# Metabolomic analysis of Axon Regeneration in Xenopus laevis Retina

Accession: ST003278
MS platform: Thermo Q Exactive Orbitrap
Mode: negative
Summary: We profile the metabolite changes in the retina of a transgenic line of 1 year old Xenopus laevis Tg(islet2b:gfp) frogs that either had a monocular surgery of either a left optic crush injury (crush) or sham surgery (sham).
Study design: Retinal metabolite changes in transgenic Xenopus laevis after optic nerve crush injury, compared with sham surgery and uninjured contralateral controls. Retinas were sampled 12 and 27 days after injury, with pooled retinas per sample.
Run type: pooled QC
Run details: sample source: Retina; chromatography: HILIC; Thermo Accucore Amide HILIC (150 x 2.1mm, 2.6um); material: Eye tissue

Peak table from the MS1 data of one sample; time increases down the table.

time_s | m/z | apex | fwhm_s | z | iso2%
121 | 173.0844 | 1.7e4 | 8 | - | -
121 | 144.8940 | 1.1e4 | 21 | - | -
121 | 594.3226 | 1.0e4 | 30 | 1 | -
121 | 144.8927 | 8.6e3 | 21 | - | -
121 | 172.0831 | 8.0e3 | 14 | - | -
121 | 156.0559 | 7.2e3 | 4 | - | -
121 | 98.9056 | 6.9e3 | 22 | - | -
121 | 250.7391 | 6.4e3 | 6 | - | -
121 | 165.9022 | 6.2e3 | 9 | - | -
121 | 264.7646 | 4.7e3 | 8 | - | -
121 | 186.8456 | 4.6e3 | 15 | - | -
122 | 187.8937 | 4.7e3 | 22 | - | -
125 | 220.7666 | 7.9e4 | 14 | - | -
125 | 193.8151 | 6.4e4 | 5 | - | -
125 | 207.8365 | 6.3e4 | 4 | - | -
125 | 205.8393 | 6.3e4 | 4 | - | -
125 | 180.9725 | 3.9e4 | 4 | - | -
125 | 124.9233 | 3.4e4 | 6 | - | -
125 | 128.9586 | 3.1e4 | 4 | - | -
125 | 129.9749 | 2.5e4 | 4 | - | -
125 | 316.9482 | 1.3e4 | 12 | - | -
125 | 210.7833 | 1.0e4 | 5 | - | -
125 | 143.8643 | 9.6e3 | 9 | - | -
125 | 197.8028 | 8.5e3 | 19 | - | -
125 | 264.9348 | 7.5e3 | 12 | - | -
125 | 202.7958 | 5.9e3 | 5 | - | -
125 | 251.7870 | 5.5e3 | 4 | - | -
125 | 108.9345 | 5.4e3 | 8 | - | -
125 | 204.7935 | 5.3e3 | 8 | - | -
125 | 146.8910 | 4.7e3 | 22 | - | -
128 | 139.0010 | 7.0e4 | 7 | - | -
128 | 159.8687 | 4.1e4 | 7 | - | -
128 | 186.1031 | 3.5e4 | 7 | 1 | -
128 | 313.6960 | 2.4e4 | 15 | - | -
128 | 255.8223 | 2.2e4 | 10 | - | -
128 | 218.8170 | 1.5e4 | 6 | - | -
128 | 114.0163 | 1.3e4 | 10 | - | -
128 | 315.6939 | 7.9e3 | 15 | - | -
128 | 125.8981 | 7.5e3 | 8 | - | -
128 | 353.9087 | 5.7e3 | 13 | - | -
128 | 264.1357 | 4.2e3 | 5 | - | -
129 | 204.7912 | 7.7e4 | 4 | - | -
129 | 233.8084 | 7.6e4 | 3 | - | -
129 | 137.0082 | 7.5e4 | 4 | - | -
129 | 265.7503 | 7.2e4 | 16 | - | -
129 | 82.9529 | 7.1e4 | 3 | - | -
129 | 201.8212 | 6.9e4 | 8 | - | -
129 | 138.8592 | 6.8e4 | 4 | - | -
129 | 236.0870 | 6.6e4 | 4 | - | -
129 | 148.0065 | 6.5e4 | 4 | - | -
129 | 256.0497 | 6.4e4 | 6 | - | -
129 | 191.8546 | 6.4e4 | 4 | - | -
129 | 214.1347 | 6.2e4 | 7 | - | -
129 | 180.8991 | 5.9e4 | 4 | - | -
129 | 216.8768 | 5.6e4 | 3 | - | -
129 | 170.8702 | 5.4e4 | 4 | - | -
129 | 186.0014 | 5.3e4 | 4 | - | -
129 | 252.0144 | 5.1e4 | 6 | 1 | 88
129 | 200.1189 | 5.0e4 | 7 | 1 | -
129 | 208.7862 | 4.8e4 | 8 | - | -
129 | 164.0041 | 4.8e4 | 5 | - | -
129 | 68.9944 | 4.7e4 | 21 | - | -
129 | 180.9725 | 4.5e4 | 3 | - | -
129 | 226.7608 | 4.2e4 | 8 | - | -
129 | 123.9010 | 4.2e4 | 10 | - | -
129 | 158.8459 | 4.1e4 | 4 | - | -
129 | 191.0000 | 4.0e4 | 10 | - | -
129 | 126.9213 | 3.9e4 | 4 | - | -
129 | 146.9378 | 3.6e4 | 3 | - | -
129 | 328.1282 | 3.5e4 | 5 | 1 | -
129 | 135.9701 | 3.4e4 | 4 | - | -
129 | 172.8672 | 3.3e4 | 4 | - | -
129 | 78.9176 | 3.0e4 | 5 | - | -
129 | 189.9311 | 2.8e4 | 3 | - | -
129 | 173.0844 | 2.8e4 | 7 | 1 | -
129 | 386.0751 | 2.7e4 | 23 | 1 | -
129 | 311.6979 | 2.7e4 | 15 | - | -
129 | 305.9636 | 2.7e4 | 4 | 1 | 81
129 | 391.1894 | 2.6e4 | 7 | - | -
129 | 257.8194 | 2.6e4 | 6 | - | -
129 | 314.1126 | 2.5e4 | 4 | 1 | -
129 | 271.7439 | 2.5e4 | 16 | - | -
129 | 300.0969 | 2.5e4 | 10 | 1 | -
129 | 84.9499 | 2.4e4 | 7 | - | -
129 | 235.8055 | 2.3e4 | 5 | - | -
129 | 381.1605 | 2.3e4 | 6 | 1 | 24
129 | 203.8194 | 2.2e4 | 8 | - | -
129 | 248.9606 | 2.2e4 | 4 | - | -
129 | 182.8962 | 2.2e4 | 3 | - | -
129 | 258.0467 | 2.1e4 | 9 | 1 | -
129 | 159.8779 | 2.1e4 | 5 | - | -
129 | 138.0046 | 2.0e4 | 13 | - | -
129 | 197.8894 | 1.9e4 | 5 | - | -
129 | 125.8992 | 1.8e4 | 7 | - | -
129 | 206.0125 | 1.8e4 | 7 | - | -
129 | 351.9109 | 1.8e4 | 4 | - | -
129 | 209.8335 | 1.8e4 | 8 | - | -
129 | 231.9316 | 1.6e4 | 4 | - | -
129 | 141.8671 | 1.6e4 | 3 | - | -
129 | 146.9651 | 1.5e4 | 4 | - | -
129 | 105.9593 | 1.5e4 | 7 | - | -
129 | 235.9261 | 1.5e4 | 4 | - | -
129 | 207.9183 | 1.5e4 | 7 | - | -
129 | 260.8277 | 1.5e4 | 7 | - | -
129 | 258.9161 | 1.4e4 | 5 | - | -
129 | 249.0994 | 1.3e4 | 4 | - | -
129 | 212.8843 | 1.2e4 | 7 | - | -
129 | 188.9326 | 1.2e4 | 6 | - | -
129 | 260.1407 | 1.1e4 | 6 | - | -
129 | 325.1848 | 1.1e4 | 4 | - | -
129 | 102.9557 | 1.1e4 | 5 | - | -
129 | 278.7117 | 1.1e4 | 5 | - | -
129 | 232.1091 | 1.1e4 | 6 | - | -
129 | 336.8593 | 1.0e4 | 5 | - | -
129 | 309.6999 | 1.0e4 | 14 | - | -
129 | 126.8800 | 9.9e3 | 8 | - | -
129 | 246.1249 | 9.9e3 | 4 | - | -
129 | 192.9284 | 9.7e3 | 7 | - | -
129 | 210.8837 | 9.4e3 | 5 | - | -
129 | 349.9131 | 9.3e3 | 8 | - | -
129 | 118.0136 | 9.2e3 | 4 | - | -
129 | 152.9246 | 9.0e3 | 4 | - | -
129 | 236.0807 | 9.0e3 | 8 | - | -
129 | 309.9587 | 8.9e3 | 5 | - | -
129 | 226.8012 | 8.9e3 | 8 | - | -
129 | 287.0782 | 8.8e3 | 6 | - | -
129 | 196.9466 | 8.8e3 | 10 | - | -
129 | 345.1836 | 8.7e3 | 10 | 1 | -
129 | 276.7139 | 8.5e3 | 5 | - | -
129 | 418.0813 | 8.2e3 | 12 | - | -
129 | 190.0037 | 7.8e3 | 12 | - | -
129 | 238.8582 | 7.6e3 | 5 | - | -
129 | 169.8733 | 7.5e3 | 5 | - | -
129 | 169.8488 | 7.4e3 | 14 | - | -
129 | 311.1691 | 7.4e3 | 4 | - | -
129 | 167.8508 | 7.2e3 | 8 | - | -
129 | 188.8436 | 7.1e3 | 15 | - | -
129 | 275.8243 | 7.0e3 | 7 | - | -
129 | 127.8963 | 6.9e3 | 5 | - | -
129 | 245.9475 | 6.7e3 | 8 | - | -
129 | 321.1030 | 6.6e3 | 13 | - | -
129 | 290.7547 | 6.6e3 | 17 | - | -
129 | 121.0033 | 6.4e3 | 10 | - | -
129 | 834.5095 | 6.4e3 | 12 | - | -
129 | 836.5247 | 6.2e3 | 7 | - | -
129 | 128.8771 | 6.2e3 | 12 | - | -
129 | 273.8275 | 6.1e3 | 9 | - | -
129 | 197.9628 | 5.6e3 | 7 | - | -
129 | 273.7418 | 5.4e3 | 13 | - | -
129 | 267.9532 | 5.4e3 | 7 | - | -
129 | 154.9228 | 5.2e3 | 5 | - | -
129 | 318.0875 | 5.0e3 | 5 | - | -
129 | 117.0183 | 4.9e3 | 13 | - | -
129 | 231.0709 | 4.7e3 | 12 | - | -
129 | 240.8553 | 4.6e3 | 4 | - | -
129 | 135.0749 | 4.6e3 | 7 | - | -
129 | 100.9038 | 4.4e3 | 16 | - | -
129 | 173.0937 | 4.3e3 | 6 | - | -
129 | 789.5297 | 4.3e3 | 17 | - | -
129 | 87.7255 | 4.1e3 | 7 | - | -
131 | 159.8680 | 1.6e4 | 4 | - | -
132 | 201.8213 | 3.5e4 | 4 | - | -
133 | 82.9529 | 7.2e4 | 4 | - | -
133 | 164.8354 | 6.5e4 | 3 | - | -
133 | 107.9927 | 3.8e4 | 3 | - | -
135 | 162.9816 | 6.6e4 | 20 | - | -
135 | 178.9767 | 5.1e4 | 3 | - | -
135 | 144.9909 | 2.5e4 | 7 | - | -
135 | 148.9517 | 8.0e3 | 17 | - | -
138 | 135.9698 | 5.0e3 | 6 | - | -
139 | 172.0820 | 4.2e3 | 7 | - | -
140 | 138.8593 | 7.5e4 | 3 | - | -
140 | 269.7464 | 7.4e4 | 3 | 1 | 31
140 | 170.8703 | 7.3e4 | 4 | - | -
140 | 180.8992 | 7.3e4 | 4 | - | -
140 | 421.2273 | 7.2e4 | 5 | 1 | -
140 | 137.0083 | 6.8e4 | 4 | - | -
140 | 222.7647 | 6.8e4 | 4 | - | -
140 | 205.8394 | 6.6e4 | 5 | - | -
140 | 207.8365 | 5.9e4 | 5 | - | -
140 | 265.7504 | 5.7e4 | 3 | - | -
140 | 129.9749 | 5.5e4 | 4 | - | -
140 | 224.7628 | 5.0e4 | 4 | - | -
140 | 172.8673 | 5.0e4 | 3 | - | -
140 | 123.9011 | 4.7e4 | 4 | - | -
140 | 189.9312 | 4.4e4 | 4 | - | -
140 | 146.9379 | 4.3e4 | 6 | - | -
140 | 248.9608 | 4.3e4 | 4 | - | -
140 | 206.7890 | 3.9e4 | 3 | - | -
140 | 142.8958 | 3.5e4 | 4 | - | -
140 | 159.8686 | 3.3e4 | 4 | - | -
140 | 204.7913 | 3.3e4 | 5 | - | -
140 | 233.8085 | 3.2e4 | 4 | - | -
140 | 124.9234 | 3.2e4 | 4 | - | -
140 | 201.8213 | 2.6e4 | 3 | - | -
140 | 182.8962 | 2.5e4 | 7 | - | -
140 | 227.7936 | 2.5e4 | 3 | - | -
140 | 231.8106 | 2.5e4 | 4 | - | -
140 | 118.0137 | 2.5e4 | 7 | - | -
140 | 146.9652 | 2.4e4 | 4 | - | -
140 | 197.8895 | 2.4e4 | 7 | - | -
140 | 199.8232 | 2.3e4 | 4 | - | -
140 | 208.7864 | 2.3e4 | 13 | - | -
140 | 164.0041 | 2.3e4 | 4 | - | -
140 | 196.9467 | 2.1e4 | 6 | - | -
140 | 258.9163 | 2.1e4 | 7 | - | -
140 | 207.9185 | 2.1e4 | 7 | - | -
140 | 235.9262 | 1.8e4 | 4 | - | -
140 | 209.8336 | 1.8e4 | 5 | - | -
140 | 231.9317 | 1.8e4 | 4 | - | -
140 | 78.9177 | 1.7e4 | 8 | - | -
140 | 102.9557 | 1.7e4 | 5 | - | -
140 | 166.8325 | 1.7e4 | 6 | - | -
140 | 325.1849 | 1.6e4 | 4 | - | -
140 | 144.8941 | 1.5e4 | 12 | - | -
140 | 114.0164 | 1.5e4 | 4 | - | -
140 | 161.8751 | 1.5e4 | 16 | - | -
140 | 316.9484 | 1.5e4 | 6 | - | -
140 | 197.9629 | 1.4e4 | 15 | - | -
140 | 126.8801 | 1.4e4 | 17 | - | -
140 | 246.8051 | 1.4e4 | 4 | - | -
140 | 125.8981 | 1.3e4 | 10 | - | -
140 | 311.1692 | 1.3e4 | 4 | - | -
140 | 203.8195 | 1.1e4 | 9 | - | -
140 | 152.9247 | 1.1e4 | 5 | - | -
140 | 98.9057 | 1.1e4 | 7 | - | -
140 | 226.7608 | 9.9e3 | 10 | - | -
140 | 248.8873 | 9.9e3 | 16 | - | -
140 | 232.7636 | 8.2e3 | 4 | - | -
140 | 238.8584 | 8.2e3 | 7 | - | -
140 | 384.9361 | 8.0e3 | 5 | - | -
140 | 210.8838 | 7.8e3 | 13 | - | -
140 | 312.7315 | 7.2e3 | 5 | - | -
140 | 156.0558 | 7.2e3 | 4 | - | -
140 | 230.7663 | 6.9e3 | 5 | - | -
140 | 314.7293 | 6.8e3 | 5 | - | -
140 | 144.8928 | 6.6e3 | 5 | - | -
140 | 159.8861 | 6.4e3 | 9 | - | -
140 | 143.8643 | 6.1e3 | 13 | - | -
140 | 310.7336 | 4.6e3 | 5 | - | -
140 | 229.7910 | 4.5e3 | 13 | - | -
140 | 215.8684 | 4.4e3 | 14 | - | -
140 | 789.5545 | 4.4e3 | 6 | - | -
140 | 836.5248 | 4.1e3 | 15 | - | -
141 | 157.8716 | 7.9e4 | 4 | - | -
141 | 136.8611 | 7.4e4 | 4 | - | -
141 | 139.0010 | 6.9e4 | 5 | - | -
141 | 157.8704 | 3.9e4 | 10 | - | -
141 | 220.7667 | 2.5e4 | 4 | - | -
141 | 173.0844 | 2.1e4 | 6 | - | -
141 | 254.0124 | 2.1e4 | 4 | 1 | -
141 | 138.0046 | 1.7e4 | 4 | - | -
141 | 222.8297 | 1.6e4 | 8 | - | -
141 | 218.8170 | 1.6e4 | 18 | - | -
141 | 244.8069 | 1.4e4 | 4 | - | -
141 | 226.8239 | 6.2e3 | 17 | - | -
141 | 165.9023 | 4.5e3 | 9 | - | -
142 | 245.7525 | 4.2e4 | 4 | - | -
142 | 180.8117 | 3.9e4 | 4 | - | -
142 | 164.0041 | 3.5e4 | 3 | - | -
142 | 391.1894 | 2.5e4 | 5 | - | -
142 | 252.0144 | 2.3e4 | 5 | - | -
142 | 194.9882 | 1.9e4 | 14 | - | -
142 | 220.8141 | 1.6e4 | 5 | - | -
142 | 298.9433 | 1.3e4 | 5 | - | -
142 | 285.7080 | 1.1e4 | 4 | - | -
142 | 237.7650 | 9.9e3 | 5 | - | -
142 | 287.7058 | 8.3e3 | 5 | - | -
142 | 288.0880 | 5.1e3 | 9 | - | -
142 | 162.8353 | 4.9e3 | 9 | - | -
142 | 242.7582 | 4.7e3 | 3 | - | -
144 | 135.0302 | 2.9e4 | 4 | - | -
145 | 186.0015 | 5.5e4 | 8 | - | -
145 | 180.8992 | 5.1e4 | 4 | - | -
145 | 180.9725 | 4.5e4 | 5 | - | -
145 | 170.8703 | 4.4e4 | 4 | - | -
145 | 191.8548 | 3.6e4 | 5 | - | -
145 | 216.8769 | 3.4e4 | 6 | - | -
145 | 137.0083 | 3.3e4 | 4 | - | -
145 | 172.8673 | 3.0e4 | 8 | - | -
145 | 129.9749 | 2.6e4 | 8 | - | -
145 | 248.9608 | 2.5e4 | 4 | - | -
145 | 233.8085 | 2.3e4 | 5 | - | -
145 | 125.8993 | 2.2e4 | 10 | - | -
145 | 166.8325 | 1.3e4 | 8 | - | -
145 | 316.9484 | 1.1e4 | 9 | - | -
145 | 135.0039 | 1.1e4 | 9 | - | -
145 | 179.9023 | 1.0e4 | 10 | - | -
145 | 141.8672 | 1.0e4 | 8 | - | -
145 | 264.9349 | 9.6e3 | 8 | - | -
145 | 275.8245 | 5.3e3 | 9 | - | -
148 | 84.9500 | 7.0e4 | 5 | - | -
148 | 205.8393 | 6.5e4 | 6 | - | -
148 | 207.8364 | 6.5e4 | 6 | - | -
148 | 128.9587 | 6.0e4 | 6 | - | -
148 | 136.8610 | 5.6e4 | 4 | - | -
148 | 193.8151 | 5.1e4 | 4 | - | -
148 | 105.0182 | 2.8e4 | 7 | - | -
148 | 209.8335 | 2.2e4 | 8 | - | -
148 | 102.9557 | 1.7e4 | 4 | - | -
148 | 118.0136 | 1.5e4 | 6 | - | -
148 | 188.9328 | 9.1e3 | 9 | - | -
148 | 130.9557 | 9.1e3 | 5 | - | -
148 | 263.1153 | 8.0e3 | 20 | - | -
148 | 89.0232 | 6.5e3 | 12 | - | -
148 | 145.9490 | 6.1e3 | 8 | - | -
148 | 219.8553 | 5.5e3 | 12 | - | -
148 | 273.8276 | 5.1e3 | 12 | - | -
149 | 224.8267 | 1.5e4 | 5 | - | -
150 | 243.7553 | 7.4e4 | 10 | - | -
150 | 239.7603 | 6.6e4 | 9 | 1 | -
150 | 139.0010 | 5.4e4 | 9 | - | -
150 | 135.0303 | 5.3e4 | 4 | - | -
150 | 164.0040 | 3.5e4 | 5 | - | -
150 | 196.8109 | 2.9e4 | 6 | - | -
150 | 128.9586 | 2.8e4 | 8 | - | -
150 | 254.0123 | 2.0e4 | 14 | - | -
150 | 245.7525 | 2.0e4 | 10 | - | -
150 | 146.9651 | 8.0e3 | 3 | - | -
150 | 166.0038 | 4.6e3 | 20 | - | -
150 | 286.0727 | 4.3e3 | 14 | - | -
151 | 186.1031 | 6.9e4 | 5 | - | -
151 | 144.9909 | 2.8e4 | 16 | - | -
151 | 172.0832 | 2.1e4 | 10 | - | -
151 | 294.9824 | 1.4e4 | 67 | - | -
151 | 156.0557 | 1.3e4 | 7 | - | -
151 | 180.9887 | 6.4e3 | 45 | - | -
151 | 172.0933 | 5.1e3 | 12 | - | -
151 | 174.0877 | 4.6e3 | 8 | - | -
153 | 68.9944 | 3.8e4 | 5 | - | -
153 | 194.9881 | 2.3e4 | 7 | 1 | -
153 | 344.9793 | 2.2e4 | 81 | - | -
153 | 200.8050 | 1.9e4 | 15 | - | -
154 | 259.0012 | 7.5e3 | 14 | - | -
155 | 345.1837 | 2.0e4 | 12 | - | -
155 | 174.0940 | 1.6e4 | 12 | - | -
155 | 171.0072 | 1.4e4 | 8 | - | -
155 | 138.0046 | 1.3e4 | 15 | - | -
155 | 105.9593 | 1.2e4 | 6 | - | -
155 | 197.8121 | 1.0e4 | 12 | - | -
155 | 231.0709 | 9.5e3 | 12 | - | -
156 | 82.9706 | 4.7e4 | 6 | - | -
156 | 173.0844 | 4.0e4 | 13 | - | -
156 | 257.8194 | 3.8e4 | 13 | - | -
156 | 198.8080 | 3.7e4 | 10 | 1 | -
156 | 172.0911 | 3.0e4 | 12 | 1 | -
156 | 252.0143 | 2.1e4 | 14 | - | -
156 | 172.0842 | 1.5e4 | 7 | - | -
156 | 118.0036 | 1.2e4 | 15 | - | -
156 | 287.0782 | 1.0e4 | 14 | - | -
156 | 137.0082 | 9.5e3 | 6 | - | -
156 | 201.1223 | 9.5e3 | 12 | - | -
156 | 190.0036 | 8.9e3 | 19 | - | -
156 | 162.9021 | 8.5e3 | 14 | - | -
156 | 121.0033 | 7.6e3 | 13 | - | -
156 | 368.0842 | 4.8e3 | 13 | - | -
156 | 257.0467 | 4.5e3 | 10 | - | -
159 | 190.9280 | 7.5e4 | 4 | 1 | -
159 | 200.1189 | 6.9e4 | 12 | - | -
159 | 164.8354 | 6.6e4 | 4 | - | -
159 | 189.8576 | 5.2e4 | 4 | - | -
159 | 82.9707 | 4.6e4 | 4 | - | -
159 | 136.8621 | 4.5e4 | 9 | - | -
159 | 148.0065 | 4.5e4 | 15 | - | -
159 | 255.8223 | 4.0e4 | 13 | - | -
159 | 328.1282 | 3.0e4 | 15 | - | -
159 | 191.0000 | 2.8e4 | 12 | - | -
159 | 180.8991 | 2.7e4 | 4 | - | -
159 | 206.0125 | 2.3e4 | 14 | - | -
159 | 170.8702 | 2.2e4 | 4 | - | -
159 | 181.0361 | 2.2e4 | 12 | 1 | -
159 | 300.0970 | 2.1e4 | 13 | - | -
159 | 314.1126 | 1.9e4 | 14 | - | -
159 | 260.1407 | 1.6e4 | 13 | - | -
159 | 232.1091 | 1.6e4 | 12 | - | -
159 | 418.0813 | 1.5e4 | 13 | - | -
159 | 156.0559 | 1.5e4 | 8 | - | -
159 | 248.9606 | 1.5e4 | 4 | - | -
159 | 129.9748 | 1.4e4 | 4 | - | -
159 | 146.9378 | 1.4e4 | 4 | - | -
159 | 277.1309 | 1.3e4 | 4 | - | -
159 | 298.9432 | 1.3e4 | 15 | - | -
159 | 157.8718 | 1.2e4 | 4 | - | -
159 | 105.0182 | 1.2e4 | 4 | - | -
159 | 246.1249 | 1.1e4 | 14 | - | -
159 | 102.9557 | 9.3e3 | 3 | - | -
159 | 236.0959 | 9.0e3 | 14 | - | -
159 | 249.0994 | 8.6e3 | 4 | - | -
159 | 191.8546 | 7.7e3 | 4 | - | -
159 | 316.9482 | 7.3e3 | 17 | - | -
159 | 264.1356 | 6.5e3 | 21 | - | -
159 | 265.1482 | 6.4e3 | 15 | - | -
159 | 318.0874 | 6.2e3 | 12 | - | -
159 | 236.0806 | 6.0e3 | 4 | - | -
159 | 219.0904 | 5.3e3 | 12 | - | -
159 | 408.1794 | 4.9e3 | 19 | - | -
159 | 126.9040 | 4.4e3 | 14 | - | -
160 | 139.0010 | 6.2e4 | 4 | - | -
160 | 391.1894 | 4.0e4 | 12 | 1 | -
160 | 381.1605 | 3.8e4 | 3 | 1 | -
